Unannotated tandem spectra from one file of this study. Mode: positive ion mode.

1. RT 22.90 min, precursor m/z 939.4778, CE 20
391.0193 11
461.2231 14
489.2166 34
507.2266 100
525.2379 30
549.2374 46
563.2167 59
577.2327 22
605.2269 40
665.2498 15

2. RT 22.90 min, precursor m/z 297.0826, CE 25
80.9480 49
90.9768 25
222.9431 13
232.9284 34
250.9389 100
255.9444 13
273.9546 60
273.9698 14
281.0513 31
283.0305 77

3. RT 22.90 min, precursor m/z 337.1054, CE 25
80.9481 8
82.9449 2
84.9598 3
103.0755 4
249.8520 4
272.8665 4
273.8419 2
273.8659 2
308.9003 7
337.1054 100

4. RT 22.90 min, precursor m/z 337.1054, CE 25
80.9479 5
218.9043 3
273.8463 2
290.8778 4
291.8546 2
291.8764 2
308.9007 7
313.8924 2
326.9116 3
337.1052 100

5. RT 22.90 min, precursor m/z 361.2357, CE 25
80.9480 2
82.9451 2
90.9768 4
214.9178 4
232.9282 9
249.1096 4
250.9386 3
319.0626 4
338.9114 2
361.2357 100

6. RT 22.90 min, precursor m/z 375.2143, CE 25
80.9477 6
90.9764 7
178.2278 4
225.0194 5
226.9972 7
228.9981 11
229.9957 5
247.0020 13
252.8960 4
375.2140 100

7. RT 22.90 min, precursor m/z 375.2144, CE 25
80.9479 20
90.9768 26
226.9978 21
228.9985 59
229.0358 14
229.9960 16
247.0023 29
306.9785 14
332.0529 19
375.2143 100

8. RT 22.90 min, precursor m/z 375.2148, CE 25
80.9481 11
90.9770 17
225.0198 9
226.9977 12
228.9981 23
229.9961 13
247.0022 17
248.9000 8
332.0535 8
375.2145 100

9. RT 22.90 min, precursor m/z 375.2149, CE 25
80.9477 9
90.9769 23
226.9976 13
228.9984 31
229.9961 15
247.0023 13
252.8966 8
288.9684 7
293.8982 7
375.2145 100

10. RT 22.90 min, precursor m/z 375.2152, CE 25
80.9479 11
90.9768 10
225.0199 7
226.9982 8
228.9982 15
247.0024 14
252.8964 5
288.9679 5
332.0531 7
375.2142 100

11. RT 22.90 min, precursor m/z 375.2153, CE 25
80.9479 10
90.9767 12
107.9670 4
178.2279 8
224.9396 5
232.9285 6
250.9391 19
273.9550 5
351.8253 4
375.2150 100

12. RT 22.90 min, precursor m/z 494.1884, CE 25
104.1063 3
184.0728 5
435.1508 5
453.1616 23
454.1646 5
471.1722 100
472.1757 17
489.1832 12
494.1884 11

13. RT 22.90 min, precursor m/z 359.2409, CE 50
56.9648 4
80.0148 2
80.9478 8
84.9597 4
90.9765 5
185.1149 17
190.0159 2
202.0389 2
220.9641 2
359.2406 100

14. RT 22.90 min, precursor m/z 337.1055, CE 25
80.9480 2
84.9598 1
93.0367 1
218.9049 1
249.8519 1
267.8626 1
272.8670 2
290.8772 2
308.9008 3
337.1053 100

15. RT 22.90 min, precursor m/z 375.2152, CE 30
80.9480 24
90.9768 18
101.0565 5
206.9301 8
214.9179 18
232.9283 18
304.2630 6
310.8735 6
345.6958 7
375.2150 100

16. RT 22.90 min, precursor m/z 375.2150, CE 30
68.0918 6
80.9481 15
90.9768 14
214.9179 10
232.9286 23
252.7785 6
282.2939 6
351.8260 8
354.0623 6
375.2151 100

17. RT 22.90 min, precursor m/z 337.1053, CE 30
80.9480 16
84.9599 19
93.0369 7
200.8943 8
203.8763 5
218.9051 15
249.8515 12
255.8802 6
308.8994 5
337.1056 100

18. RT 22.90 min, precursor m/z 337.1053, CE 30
80.9479 11
84.9598 12
93.0367 14
200.8807 7
218.9051 16
231.8420 9
249.8526 9
308.9005 17
319.2461 7
337.1052 100

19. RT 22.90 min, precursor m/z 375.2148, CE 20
80.9478 3
90.9767 4
225.0200 4
226.9975 2
228.9982 9
229.9959 3
247.0021 5
293.8981 3
339.1325 2
375.2143 100

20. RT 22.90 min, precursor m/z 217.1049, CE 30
74.0966 1
80.9480 1
152.9388 2
173.0135 2
175.9548 1
196.0295 1
217.1049 100

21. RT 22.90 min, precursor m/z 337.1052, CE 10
103.0755 1
272.8669 2
278.8932 1
295.8828 1
308.9002 1
331.9167 3
337.1050 100

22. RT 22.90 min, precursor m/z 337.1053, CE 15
80.9479 1
103.0756 1
272.8668 2
278.8935 1
308.9003 2
331.9167 1
337.1051 100

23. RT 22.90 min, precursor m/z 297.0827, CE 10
80.9480 45
90.9768 23
214.9177 56
232.9283 100
250.9389 48
255.9443 21
273.9691 21
279.2319 22
281.0513 98
297.0828 74

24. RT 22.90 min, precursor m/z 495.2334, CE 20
495.2332 100

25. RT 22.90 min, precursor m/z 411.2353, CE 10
337.2522 1
411.2352 100

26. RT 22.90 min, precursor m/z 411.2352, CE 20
171.1373 1
241.1042 2
319.2415 1
337.2525 2
411.2351 100

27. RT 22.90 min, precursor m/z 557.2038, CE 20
133.0858 1
240.9632 4
282.9737 3
529.2089 5
557.2038 100

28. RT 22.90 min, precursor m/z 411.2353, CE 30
55.0535 3
117.0904 3
171.1374 22
172.1408 2
241.1042 26
242.1075 2
295.1513 7
337.2526 1
339.1773 5
411.2352 100

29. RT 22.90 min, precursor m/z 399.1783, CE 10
399.0678 1
399.0774 1
399.1782 100
399.3272 1

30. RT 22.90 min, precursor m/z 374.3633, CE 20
312.3264 2
374.3633 100

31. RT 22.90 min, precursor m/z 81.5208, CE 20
54.0340 3
56.9650 100
79.0181 4

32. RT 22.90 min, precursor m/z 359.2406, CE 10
359.2404 100

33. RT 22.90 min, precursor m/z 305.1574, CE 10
258.8822 1
305.1572 100

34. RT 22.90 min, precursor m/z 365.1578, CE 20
365.1578 100
365.2857 2

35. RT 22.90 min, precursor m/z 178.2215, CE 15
88.0215 22
114.9712 15
127.9797 20
137.9226 15
137.9873 20
154.9356 78
155.9332 39
155.9748 100
172.9460 22
178.2254 21

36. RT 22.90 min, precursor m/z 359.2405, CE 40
185.1148 2
359.2403 100

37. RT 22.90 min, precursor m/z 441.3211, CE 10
89.0577 2
133.0841 7
177.1105 2
291.2307 3
315.1793 66
316.1828 6
441.3208 100

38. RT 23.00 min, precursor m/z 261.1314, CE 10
67.0262 18
136.9859 18
220.9350 38
238.8728 100
238.9245 21
238.9462 74
239.0217 19
239.9054 32
249.1588 18
256.8827 66

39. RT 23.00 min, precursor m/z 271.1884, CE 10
80.9478 7
82.9448 6
211.0248 3
229.0358 5
229.9960 11
230.8899 15
247.9041 8
248.9006 44
266.9107 8
271.1881 100

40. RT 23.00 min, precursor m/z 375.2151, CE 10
102.9696 1
117.0710 1
306.8958 1
310.8776 2
334.8477 5
339.2703 1
352.8587 8
357.2802 2
370.8689 2
375.2150 100

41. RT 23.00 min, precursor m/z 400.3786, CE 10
311.2948 2
400.3784 100

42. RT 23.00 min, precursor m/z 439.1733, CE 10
51.0367 2
74.0089 4
80.9482 3
182.9714 3
252.9736 4
288.9229 5
397.7839 4
412.6851 4
439.1736 100

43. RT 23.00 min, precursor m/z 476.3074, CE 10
136.1380 5
164.0142 6
167.0835 5
178.2261 8
251.8919 6
300.7091 6
422.1093 6
453.1688 7
459.2808 88
476.3070 100

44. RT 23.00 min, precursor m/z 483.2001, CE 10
52.9731 6
110.0761 3
141.0836 5
153.8329 4
281.1461 5
386.0309 5
459.7854 6
460.7453 6
483.1998 100

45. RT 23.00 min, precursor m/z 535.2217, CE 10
124.9705 2
154.0741 2
210.0912 2
228.9976 2
243.1433 2
271.2426 2
340.8282 2
396.8603 2
507.2244 3
535.2209 100

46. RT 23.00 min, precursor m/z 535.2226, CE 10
173.0787 1
178.2276 5
249.1330 1
264.3265 1
327.1198 1
343.1903 1
447.2066 1
507.2266 2
525.2353 2
535.2215 100

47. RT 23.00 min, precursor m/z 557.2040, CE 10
116.1493 2
234.9482 2
242.2347 2
242.9679 2
257.1360 2
333.7804 2
416.2264 2
434.2175 2
518.2153 2
557.2034 100

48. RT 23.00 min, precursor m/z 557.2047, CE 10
172.0586 2
186.1441 2
237.2976 1
350.0495 1
386.7057 2
490.4699 1
515.0692 1
534.1876 2
547.8914 1
557.2037 100

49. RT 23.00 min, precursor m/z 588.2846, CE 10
80.9478 6
99.1076 7
272.0441 18
314.0541 6
431.4816 6
435.0350 7
510.1577 7
521.6473 6
547.1740 12
588.2845 100

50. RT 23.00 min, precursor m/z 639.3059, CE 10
65.9666 3
85.9907 3
104.8621 3
215.8525 3
263.0438 4
300.9404 3
323.0649 3
365.0750 5
442.6869 3
639.3051 100

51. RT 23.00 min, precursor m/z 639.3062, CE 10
58.8884 2
249.0645 2
323.0630 3
364.9957 3
365.0757 7
498.1653 3
596.1884 2
598.1541 3
621.2962 3
639.3051 100

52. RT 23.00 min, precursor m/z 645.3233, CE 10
173.0786 37
495.2328 100
645.3215 21

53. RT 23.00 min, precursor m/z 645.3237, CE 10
56.0509 4
135.1254 4
173.0784 34
256.9537 3
269.9033 3
349.7404 3
495.2331 100
495.2750 4
511.7298 3
645.3209 25

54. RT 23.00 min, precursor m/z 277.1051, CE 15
178.2289 4
194.9677 4
212.9772 15
230.8815 4
231.1389 3
231.1751 4
235.9939 7
253.8623 3
259.1333 3
277.1058 100

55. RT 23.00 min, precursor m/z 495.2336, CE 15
495.2331 100

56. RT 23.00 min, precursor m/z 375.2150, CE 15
80.9479 2
90.9768 2
214.9190 2
232.9285 3
334.8473 4
351.8247 2
351.8500 2
352.8586 7
370.8675 4
375.2151 100

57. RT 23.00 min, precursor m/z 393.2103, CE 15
80.9479 2
107.9666 2
228.9983 3
257.0305 2
279.0128 3
324.8930 2
346.9265 5
347.0009 2
364.9376 3
393.2097 100

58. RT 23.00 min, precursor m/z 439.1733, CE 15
186.9150 4
211.8327 4
288.9237 5
293.0229 4
331.0572 4
355.2612 4
361.6796 4
383.2821 4
434.9095 4
439.1735 100

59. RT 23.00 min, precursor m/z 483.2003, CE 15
71.0994 3
176.9332 3
180.0208 4
214.0537 3
214.1821 3
229.8206 3
250.1364 3
387.4024 4
418.1473 4
483.1999 100

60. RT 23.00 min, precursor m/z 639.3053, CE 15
178.2274 15
235.0489 7
249.0645 15
263.0433 24
305.0540 15
323.0650 16
347.0646 9
365.0748 29
621.2925 8
639.3042 100

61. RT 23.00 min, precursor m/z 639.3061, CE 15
235.0478 7
249.0644 16
263.0435 27
305.0545 13
323.0657 21
347.0654 8
365.0753 22
496.2369 6
621.2945 11
639.3047 100

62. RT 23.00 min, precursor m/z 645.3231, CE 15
62.0834 4
122.9933 5
165.0957 4
173.0785 33
178.2254 4
393.8301 4
455.5246 4
495.2331 100
526.3928 4
636.5645 4

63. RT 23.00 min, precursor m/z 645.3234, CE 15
173.0784 40
178.2240 5
194.2377 3
296.9170 3
495.2331 100
536.2598 7
645.3189 4

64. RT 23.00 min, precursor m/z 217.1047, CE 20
217.1049 100

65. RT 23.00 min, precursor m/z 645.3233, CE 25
59.0491 3
68.0313 3
80.9478 3
133.0862 4
173.0785 31
265.0065 3
430.9681 3
483.3855 3
495.2332 100
587.1304 5

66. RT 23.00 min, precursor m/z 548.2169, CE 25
176.9691 14
188.9694 11
373.1679 7
403.1771 6
461.1837 100
463.1992 7
479.1941 6
507.1892 22
507.2294 6
525.1998 23

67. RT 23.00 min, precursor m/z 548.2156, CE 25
176.9690 20
178.2243 7
188.9689 7
373.1667 8
403.1771 7
433.1873 7
461.1829 100
479.1936 8
507.1890 32
525.1984 35

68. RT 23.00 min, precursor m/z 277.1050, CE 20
80.9479 17
90.9768 6
122.0576 5
198.0550 5
212.9776 27
230.8806 9
231.1749 7
233.0696 11
248.9397 7
277.1049 100

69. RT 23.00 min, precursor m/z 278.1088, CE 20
80.9481 6
186.8959 4
213.9229 16
233.0705 11
234.0733 4
236.9386 5
255.8819 14
272.9067 4
274.0965 4
278.1094 100

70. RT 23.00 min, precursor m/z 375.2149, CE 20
80.9478 4
90.9767 4
178.2287 3
214.9178 4
232.9286 11
250.9385 3
334.8466 5
352.8574 3
357.1360 4
375.2149 100

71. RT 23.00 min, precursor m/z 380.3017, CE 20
80.9479 10
87.0443 4
103.0757 100
136.0482 6
232.9290 6
339.1256 4
357.1393 4
357.2493 7
375.8083 4
375.9524 3

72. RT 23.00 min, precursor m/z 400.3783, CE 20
80.9460 4
89.0579 3
133.0842 3
271.1531 3
311.2937 37
312.2971 4
336.1146 6
336.8863 5
354.8967 3
400.3781 100

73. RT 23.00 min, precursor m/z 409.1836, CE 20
80.9478 8
89.0595 5
107.9669 4
195.1227 4
220.9346 4
236.0435 3
278.8928 4
340.8635 14
350.8920 5
409.1827 100

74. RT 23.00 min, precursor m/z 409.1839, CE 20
80.9481 14
90.9766 3
107.9667 4
220.9348 6
278.8932 3
281.7109 3
282.9051 4
340.8643 3
350.8933 3
409.1831 100

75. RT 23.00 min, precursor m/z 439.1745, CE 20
67.0431 4
80.9478 5
159.8612 5
220.9349 5
237.1514 4
252.8251 4
272.0942 4
340.3037 4
410.8035 4
439.1734 100

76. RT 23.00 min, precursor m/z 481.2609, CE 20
177.9149 3
237.0149 2
258.7111 3
262.3295 3
290.2621 4
301.8757 4
334.3767 4
350.8931 6
359.1636 4
481.2632 100

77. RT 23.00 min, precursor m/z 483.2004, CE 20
54.0478 6
76.0608 5
80.9479 11
165.1621 4
165.9764 6
280.1848 6
344.8743 7
397.9806 6
460.4440 5
483.1995 100

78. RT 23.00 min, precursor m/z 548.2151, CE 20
176.9686 8
178.2261 7
188.9689 6
461.1827 72
463.1985 8
479.1937 6
502.2095 7
507.1892 15
525.1989 100
548.2153 50

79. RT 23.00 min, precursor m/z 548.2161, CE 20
176.9692 12
188.9693 7
433.1877 9
461.1834 100
463.1990 10
479.1947 6
507.1888 98
507.2313 5
525.1993 95
548.2156 16

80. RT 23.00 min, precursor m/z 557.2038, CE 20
80.9476 2
89.0598 2
133.0856 2
160.0521 2
240.9633 4
263.8976 2
282.9730 4
371.2268 3
529.2075 4
557.2029 100

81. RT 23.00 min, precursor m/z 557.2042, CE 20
121.1416 2
173.0781 3
178.2270 6
240.9627 5
282.9731 2
290.8959 2
371.2281 3
395.7504 2
529.2097 5
557.2034 100

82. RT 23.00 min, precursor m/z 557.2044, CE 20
133.0853 3
157.0112 3
189.0561 3
240.9627 8
282.9741 5
371.2266 4
497.5143 3
528.2116 3
529.2064 5
557.2032 100

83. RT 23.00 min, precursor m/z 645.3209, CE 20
133.0862 4
173.0784 33
495.2324 100
587.1300 4

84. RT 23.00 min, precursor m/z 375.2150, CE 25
80.9479 2
90.9767 3
214.9184 9
222.8994 3
232.9274 9
240.9102 3
255.9438 2
357.1353 4
357.2803 5
375.2149 100

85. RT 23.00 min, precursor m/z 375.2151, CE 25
80.9478 7
82.9450 4
90.9768 3
204.8899 2
214.9179 6
222.8998 4
232.9286 11
250.9390 4
351.8261 2
375.2151 100

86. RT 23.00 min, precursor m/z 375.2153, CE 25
80.9480 2
90.9767 5
178.2281 2
224.9398 3
232.9287 3
240.9102 2
250.9396 9
273.9547 4
284.7745 2
375.2151 100

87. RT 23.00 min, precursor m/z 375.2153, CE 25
80.9479 16
136.0484 11
206.9292 13
214.9182 24
222.8997 15
232.9287 44
240.9104 8
250.9391 14
357.1360 8
375.2152 100

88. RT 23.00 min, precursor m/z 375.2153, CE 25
80.9478 5
90.9767 6
206.9291 6
214.9181 18
222.8997 8
232.9286 30
240.9106 5
250.9394 8
351.8250 6
375.2151 100

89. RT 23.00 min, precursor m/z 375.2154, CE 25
90.9767 11
206.9294 14
214.9179 21
222.9000 10
224.9400 7
232.9288 48
240.9108 11
250.9394 12
255.9454 5
375.2151 100

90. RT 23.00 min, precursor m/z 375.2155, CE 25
80.9479 3
90.9768 5
100.8536 2
214.9177 3
230.2790 2
232.9284 4
325.1919 2
357.2802 4
363.7310 2
375.2152 100

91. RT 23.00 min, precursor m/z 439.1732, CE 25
80.9479 3
82.9448 2
184.0653 2
194.0543 2
232.9266 2
263.1999 2
337.1160 2
383.8083 2
399.1068 2
439.1734 100

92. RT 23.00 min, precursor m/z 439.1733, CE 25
80.9480 12
80.9818 3
82.9448 9
90.9767 5
99.0492 5
115.8497 6
165.0221 6
214.9190 5
228.7731 5
439.1737 100

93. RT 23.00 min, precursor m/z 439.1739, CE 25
77.0006 3
80.9478 7
220.9350 4
232.9274 4
270.2484 3
326.8587 3
328.3916 3
337.1174 4
413.8523 3
439.1735 100

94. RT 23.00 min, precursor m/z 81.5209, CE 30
54.0341 3
56.9650 100
79.0182 4

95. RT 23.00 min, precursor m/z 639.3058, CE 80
56.9650 100
100.9912 24
119.0017 60
137.0123 16
142.0175 8
143.0015 7
145.0173 16
161.0119 7
163.0280 48
189.0433 7

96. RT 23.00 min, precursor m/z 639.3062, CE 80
56.9649 100
100.9912 20
119.0017 67
137.0122 24
145.0172 10
161.0118 8
163.0279 41
181.0381 8
189.0437 8
207.0540 8

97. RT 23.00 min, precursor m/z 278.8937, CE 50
80.9480 47
81.0698 6
84.9597 4
95.0853 5
149.0235 29
163.0278 5
185.0094 7
198.0268 7
201.0462 12
219.0570 100

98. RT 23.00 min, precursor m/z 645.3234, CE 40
62.9816 4
80.9477 7
89.0596 5
118.9714 7
173.0785 23
228.9980 4
495.2328 100

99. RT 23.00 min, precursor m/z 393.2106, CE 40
80.9479 4
82.9451 2
84.9599 4
187.1487 1
202.8959 2
204.9332 3
220.9057 2
226.2275 2
232.9289 5
393.2103 100

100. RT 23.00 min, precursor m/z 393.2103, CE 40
80.9478 5
82.9449 3
90.9766 4
159.0087 4
217.1052 4
228.9983 5
229.0360 5
229.9957 3
243.1010 6
393.2099 100

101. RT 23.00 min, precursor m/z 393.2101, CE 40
57.0698 5
80.9478 2
90.9766 2
208.1160 2
217.1043 5
229.0359 3
243.1009 7
309.2004 2
375.1791 3
393.2096 100

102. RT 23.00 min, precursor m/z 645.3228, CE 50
62.9819 32
80.9477 14
104.9923 17
116.9921 6
118.9717 39
120.9873 6
173.0785 32
178.9926 11
435.2122 8
495.2328 100

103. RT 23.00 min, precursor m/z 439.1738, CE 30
80.9479 2
90.9769 2
162.9901 6
181.0004 2
206.9296 3
219.0526 2
232.9287 2
327.0778 2
337.1161 6
439.1735 100

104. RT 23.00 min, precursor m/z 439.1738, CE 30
80.9479 5
90.9768 5
165.1942 3
183.9633 3
214.9188 4
220.9354 4
232.9294 4
376.9810 3
426.9050 3
439.1739 100

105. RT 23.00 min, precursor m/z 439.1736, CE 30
80.9478 6
82.9448 4
162.9900 4
181.8542 3
188.8965 3
238.0447 3
261.7706 3
337.1153 5
358.9437 4
439.1731 100

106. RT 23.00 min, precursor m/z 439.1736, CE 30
80.9479 16
90.9770 6
148.0426 6
232.9284 11
264.2817 6
308.7357 6
321.1414 6
418.6674 6
424.0083 6
439.1736 100

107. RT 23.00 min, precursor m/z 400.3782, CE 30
80.9459 5
89.0578 4
90.9748 4
224.9383 4
311.2936 100
312.2971 11
336.1143 5
400.3782 15

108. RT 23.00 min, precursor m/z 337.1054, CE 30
80.9480 9
84.9599 14
93.0368 9
178.2272 10
218.9050 12
267.8627 12
290.8782 9
308.9000 5
313.8929 5
337.1054 100

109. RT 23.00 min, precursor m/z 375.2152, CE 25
80.9480 2
90.9768 1
214.9179 1
232.9286 2
375.2151 100

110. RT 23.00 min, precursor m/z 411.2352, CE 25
171.1374 7
241.1043 8
242.1075 1
295.1513 3
319.2417 1
337.2526 1
339.1776 3
411.2352 100

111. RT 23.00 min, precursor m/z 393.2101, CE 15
80.9478 2
173.0786 2
228.9980 4
257.0308 4
268.0008 3
279.0125 3
324.8933 3
346.9271 4
364.9362 1
393.2100 100

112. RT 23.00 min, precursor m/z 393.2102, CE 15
80.9479 1
232.9284 1
324.8936 1
393.2103 100

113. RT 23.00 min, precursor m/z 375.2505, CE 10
296.1249 1
375.2504 100

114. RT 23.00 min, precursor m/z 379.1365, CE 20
136.0475 2
300.1569 3
379.1363 100

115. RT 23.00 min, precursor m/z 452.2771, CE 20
410.0577 1
452.2768 100

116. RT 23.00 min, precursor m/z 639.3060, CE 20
207.0540 17
235.0490 23
249.0646 47
261.0645 15
263.0439 100
305.0542 33
323.0649 28
347.0648 21
365.0754 33
639.3047 51

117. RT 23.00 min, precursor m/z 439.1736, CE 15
80.9477 1
337.1163 1
439.1732 100

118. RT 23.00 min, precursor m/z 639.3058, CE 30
189.0435 44
207.0540 43
235.0489 15
249.0646 33
261.0646 12
263.0438 100
277.0593 11
301.0596 14
305.0544 17
496.2358 5

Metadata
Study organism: Homo sapiens
Data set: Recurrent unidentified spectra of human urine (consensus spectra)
